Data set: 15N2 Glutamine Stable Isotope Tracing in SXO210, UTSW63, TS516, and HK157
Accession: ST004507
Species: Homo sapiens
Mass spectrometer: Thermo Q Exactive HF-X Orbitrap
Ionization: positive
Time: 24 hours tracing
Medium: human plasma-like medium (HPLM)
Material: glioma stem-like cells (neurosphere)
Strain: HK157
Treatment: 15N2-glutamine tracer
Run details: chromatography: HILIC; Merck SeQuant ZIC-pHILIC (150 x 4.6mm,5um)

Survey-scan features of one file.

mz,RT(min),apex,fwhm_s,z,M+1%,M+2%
90.090,1.33,8.4e4,13,-,-,-
128.107,1.33,7.8e4,18,-,-,-
116.107,1.33,5.9e4,11,-,-,-
368.425,1.34,3.0e5,25,-,-,-
156.138,1.34,2.5e5,17,-,-,-
360.349,1.34,1.2e5,7,-,-,-
476.306,1.34,1.2e5,6,-,-,-
154.122,1.34,9.8e4,16,-,-,-
524.249,1.34,7.7e4,15,-,-,-
792.998,1.34,7.1e4,7,-,-,-
763.531,1.34,6.7e4,24,-,-,-
371.228,1.34,6.1e4,5,-,-,-
351.249,1.36,1.0e5,21,-,-,-
327.201,1.36,1.0e5,13,-,-,-
389.396,1.36,8.9e4,21,-,-,-
344.228,1.38,2.3e5,11,-,-,-
332.446,1.38,2.0e5,6,-,-,-
388.253,1.38,1.7e5,15,-,-,-
290.362,1.38,1.2e5,5,-,-,-
97.076,1.38,1.1e5,18,-,-,-
152.107,1.38,8.4e4,20,-,-,-
239.094,1.38,7.6e4,8,-,-,-
99.055,1.40,2.1e5,6,-,-,-
283.174,1.40,1.8e5,13,-,-,-
741.529,1.40,1.5e5,31,-,-,-
255.159,1.40,9.0e4,7,-,-,-
369.428,1.40,8.3e4,21,-,-,-
243.251,1.40,8.3e4,13,-,-,-
268.263,1.40,6.9e4,24,-,-,-
72.567,1.40,6.4e4,20,-,-,-
171.101,1.40,5.6e4,14,-,-,-
497.343,1.42,1.6e5,23,-,-,-
494.324,1.42,9.8e4,25,-,-,-
524.370,1.44,3.5e5,24,-,-,-
522.355,1.44,3.1e5,32,-,-,-
116.070,1.44,2.1e5,7,-,-,-
300.201,1.44,2.1e5,11,-,-,-
771.512,1.44,1.2e5,18,-,-,-
332.367,1.44,1.1e5,15,-,-,-
424.282,1.44,7.5e4,17,-,-,-
208.118,1.44,7.4e4,7,-,-,-
355.070,1.44,4.7e4,11,-,-,-
331.259,1.46,1.3e5,13,-,-,-
142.117,1.46,1.1e5,13,-,-,-
529.001,1.46,1.1e5,10,-,-,-
290.360,1.46,1.0e5,9,-,-,-
84.081,1.46,1.0e5,13,-,-,-
224.839,1.48,2.4e5,34,-,-,-
83.081,1.48,1.6e5,40,-,-,-
261.131,1.48,1.3e5,9,-,-,-
277.104,1.48,1.3e5,8,-,-,-
464.313,1.48,9.1e4,32,-,-,-
77.631,1.48,4.2e4,9,-,-,-
785.490,1.50,1.3e5,9,2,70,-
210.079,1.50,1.2e5,83,-,-,-
797.528,1.50,8.5e4,24,-,-,-
768.493,1.50,6.2e4,20,-,-,-
157.083,1.52,2.7e5,7,-,-,-
332.222,1.52,2.6e5,13,1,24,-
300.289,1.52,2.4e5,39,-,-,-
79.990,1.52,2.0e5,17,-,-,-
150.112,1.52,1.4e5,22,-,-,-
268.300,1.52,1.4e5,24,-,-,-
483.239,1.52,1.2e5,8,-,-,-
792.497,1.52,9.8e4,10,1,79,-
83.082,1.52,9.2e4,39,-,-,-
248.059,1.52,7.8e4,40,-,-,-
97.040,1.52,6.0e4,7,-,-,-
117.102,1.54,1.4e5,26,-,-,-
254.211,1.54,1.1e5,15,-,-,-
133.086,1.54,9.9e4,11,-,-,-
126.091,1.54,9.8e4,18,-,-,-
333.447,1.54,8.5e4,33,-,-,-
291.116,1.54,7.0e4,11,-,-,-
112.896,1.54,7.0e4,9,-,-,-
507.271,1.54,6.8e4,10,-,-,-
678.506,1.54,6.5e4,10,-,-,-
340.393,1.54,6.4e4,9,-,-,-
78.956,1.54,5.7e4,18,-,-,-
382.044,1.54,5.6e4,9,-,-,-
80.049,1.55,3.1e5,20,-,-,-
96.081,1.55,2.2e5,7,-,-,-
90.091,1.55,2.2e5,5,-,-,-
482.323,1.55,1.8e5,15,1,41,-
466.328,1.55,1.8e5,17,-,-,-
330.316,1.55,1.7e5,11,-,-,-
212.149,1.55,1.5e5,8,-,-,-
90.055,1.55,1.3e5,11,-,-,-
155.118,1.55,1.2e5,7,-,-,-
85.076,1.55,1.1e5,21,-,-,-
227.175,1.55,1.1e5,6,-,-,-
528.667,1.55,1.1e5,17,-,-,-
105.042,1.55,1.0e5,24,-,-,-
130.086,1.55,7.9e4,21,-,-,-
333.220,1.55,7.7e4,26,-,-,-
76.039,1.55,7.6e4,21,-,-,-
76.059,1.55,7.4e4,23,-,-,-
302.305,1.55,6.6e4,14,-,-,-
76.074,1.55,6.1e4,31,-,-,-
92.057,1.55,5.7e4,9,-,-,-
